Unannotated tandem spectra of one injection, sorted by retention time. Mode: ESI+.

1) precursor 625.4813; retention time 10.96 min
345.2401 | 217
346.2439 | 41
477.9906 | 44
540.0056 | 111
622.0287 | 1000
623.0313 | 255
625.4812 | 359

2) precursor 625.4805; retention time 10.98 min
317.2103 | 83
345.2404 | 195
346.2429 | 46
393.9701 | 44
477.9886 | 55
540.0076 | 130
558.0174 | 47
622.0289 | 1000
623.0341 | 242
625.4810 | 295

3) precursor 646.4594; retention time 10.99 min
117.0911 | 1000
157.1032 | 640
175.1343 | 647
337.1037 | 958
351.2260 | 754
361.1677 | 744
389.2482 | 748
409.2681 | 633
447.2979 | 792
467.3123 | 502
496.8312 | 509
505.3386 | 893
563.3770 | 837
621.4197 | 730

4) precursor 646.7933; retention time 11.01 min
117.0900 | 502
225.0234 | 224
229.0380 | 211
337.1059 | 1000
351.2275 | 289
361.1673 | 258
363.1636 | 270
389.2543 | 296
409.2696 | 330
447.2953 | 420
467.3122 | 223
505.3397 | 382
563.3814 | 255
621.4219 | 461

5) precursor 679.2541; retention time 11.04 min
337.1037 | 458
338.1071 | 83
361.1661 | 44
365.1374 | 1000
366.1402 | 208

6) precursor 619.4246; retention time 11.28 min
189.0061 | 211
191.0003 | 77
203.0206 | 129
225.0418 | 157
239.0580 | 78
253.0707 | 63
335.1544 | 203
337.1673 | 1000
338.1694 | 178
339.1622 | 303
340.1659 | 76
477.9889 | 92
540.0052 | 250
616.5012 | 91

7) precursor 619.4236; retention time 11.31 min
189.0058 | 177
191.0003 | 96
203.0203 | 155
225.0399 | 84
239.0572 | 109
321.2402 | 134
335.1601 | 138
337.1662 | 1000
338.1704 | 233
339.1620 | 397
477.9880 | 103
540.0072 | 306
558.0176 | 121
617.5128 | 402

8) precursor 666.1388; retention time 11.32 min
117.0920 | 176
175.1331 | 171
439.2041 | 456
495.2663 | 1000
496.2699 | 433
496.3291 | 147
505.3343 | 197
551.3268 | 717
552.3329 | 337
607.3890 | 544
608.3924 | 260
621.4169 | 155
663.4567 | 195
664.4577 | 183

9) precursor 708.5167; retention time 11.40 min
365.1365 | 1000
366.1392 | 184
439.1989 | 43
495.2676 | 100
551.3306 | 138
552.3370 | 61
607.3944 | 152
608.3918 | 66
663.4484 | 89
664.4164 | 45
664.4650 | 66
705.5661 | 405
706.5682 | 252

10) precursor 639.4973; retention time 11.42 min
513.3547 | 21
639.4982 | 1000

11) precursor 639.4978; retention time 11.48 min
639.4984 | 1000

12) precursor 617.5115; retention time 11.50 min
265.2512 | 31
323.2532 | 23
393.9763 | 24
413.9803 | 35
455.9874 | 27
475.9894 | 43
477.9925 | 35
540.0074 | 147
558.0104 | 40
615.4961 | 63
615.5792 | 92
617.5130 | 1000

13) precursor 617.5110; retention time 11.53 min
115.9625 | 19
117.9610 | 21
351.9622 | 19
415.9725 | 21
455.9945 | 33
477.9861 | 47
540.0076 | 89
558.0183 | 54
615.4983 | 41
615.5851 | 44
617.5129 | 1000

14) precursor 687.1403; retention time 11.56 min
157.1003 | 66
409.2707 | 112
409.7709 | 61
438.2879 | 101
447.2958 | 97
467.3139 | 70
496.3300 | 71
505.3350 | 87
525.3575 | 60
563.3818 | 61
621.4183 | 63
679.4576 | 100
680.4757 | 70
687.1387 | 1000

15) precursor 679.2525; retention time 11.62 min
337.1042 | 513
338.1085 | 120
365.0569 | 40
365.1355 | 1000
366.1381 | 277
367.1383 | 40
409.2675 | 42
438.2876 | 50
447.2916 | 63
505.3401 | 88

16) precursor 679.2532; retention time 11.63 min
117.0909 | 49
337.1053 | 464
338.1103 | 126
365.1351 | 1000
366.1389 | 225
389.2471 | 44
438.2834 | 42
447.2945 | 47

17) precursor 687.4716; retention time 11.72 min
186.1230 | 66
380.2487 | 77
389.2607 | 90
409.2652 | 108
438.2909 | 153
447.2922 | 112
496.3345 | 75
496.8407 | 57
505.3337 | 67
525.3532 | 88
621.4231 | 94
679.4593 | 95
685.4465 | 64
687.4742 | 1000

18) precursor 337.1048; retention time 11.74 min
115.9622 | 55
133.9737 | 63
135.1168 | 62
140.9831 | 64
142.9774 | 58
153.9905 | 57
157.0159 | 64
174.9897 | 108
177.1641 | 55
187.0052 | 55
189.0072 | 60
194.9959 | 48
335.1817 | 135
337.1045 | 1000

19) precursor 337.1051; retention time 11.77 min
115.9640 | 65
131.0044 | 66
132.9961 | 87
140.9840 | 66
155.0012 | 70
157.0129 | 87
166.9983 | 101
169.0170 | 78
170.9933 | 114
174.9879 | 105
185.0086 | 78
189.0059 | 187
335.1870 | 78
337.1057 | 1000

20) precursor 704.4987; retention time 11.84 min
157.1032 | 61
309.2772 | 160
365.1364 | 1000
366.1386 | 136
380.2433 | 90
389.2469 | 66
438.2882 | 112
467.3109 | 63
505.3339 | 70
525.8615 | 54
563.3706 | 66
583.3855 | 61
621.4222 | 54
679.4667 | 56

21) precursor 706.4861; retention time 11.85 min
117.0907 | 41
186.1241 | 44
309.2797 | 43
365.1353 | 1000
366.1423 | 184
389.2498 | 42
409.2698 | 44
438.2889 | 58
496.3351 | 49
554.3730 | 48
621.4225 | 66
679.4637 | 57
706.4866 | 654

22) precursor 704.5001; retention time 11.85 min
108.0863 | 53
117.0911 | 114
309.2812 | 211
351.2206 | 49
365.1364 | 1000
366.1375 | 135
389.2542 | 81
409.2607 | 72
409.7687 | 61
447.2898 | 116
505.3332 | 51
525.3512 | 52
563.3763 | 76
621.4211 | 49

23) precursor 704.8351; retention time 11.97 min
117.0907 | 111
309.2809 | 199
365.1362 | 1000
366.1380 | 167
389.2471 | 127
409.2668 | 105
438.2882 | 117
438.7868 | 107
447.2947 | 100
467.3101 | 152
496.3315 | 113
505.3362 | 128
563.3757 | 138
621.4207 | 120

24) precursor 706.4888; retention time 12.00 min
157.1043 | 47
365.1359 | 582
366.1383 | 95
380.2493 | 72
409.2673 | 64
438.2890 | 81
447.2918 | 55
467.3095 | 53
467.8116 | 40
505.3298 | 53
563.3774 | 51
621.4160 | 54
679.4590 | 97
706.4855 | 1000

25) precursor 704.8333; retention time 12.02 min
117.0905 | 104
309.2794 | 265
365.1359 | 1000
366.1382 | 188
409.2687 | 92
438.2864 | 111
447.2938 | 86
467.3039 | 76
496.3317 | 111
505.3381 | 86
525.3568 | 105
563.3820 | 73
621.4221 | 100
679.4603 | 99

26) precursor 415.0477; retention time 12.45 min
105.0340 | 370
149.0597 | 1000
150.0638 | 83
150.9839 | 86
168.9944 | 58
177.0007 | 41
195.0064 | 43
212.9861 | 91
230.9950 | 65
239.0008 | 180
265.0193 | 42
283.0257 | 177
284.0291 | 68

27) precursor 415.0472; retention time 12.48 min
105.0333 | 338
149.0592 | 1000
150.0640 | 127
150.9829 | 124
168.9918 | 48
176.9985 | 42
194.9738 | 60
195.0106 | 99
212.9860 | 150
230.9935 | 74
238.9985 | 168
265.0165 | 53
283.0275 | 190
371.0453 | 48

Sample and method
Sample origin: Homo sapiens
Instrument: maXis
Preparation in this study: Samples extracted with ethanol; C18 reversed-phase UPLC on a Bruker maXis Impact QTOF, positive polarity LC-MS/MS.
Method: C18 RP-UPLC maXis Impact positive mode
Clinical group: healthy late preterm infant
Material: feces
Tags: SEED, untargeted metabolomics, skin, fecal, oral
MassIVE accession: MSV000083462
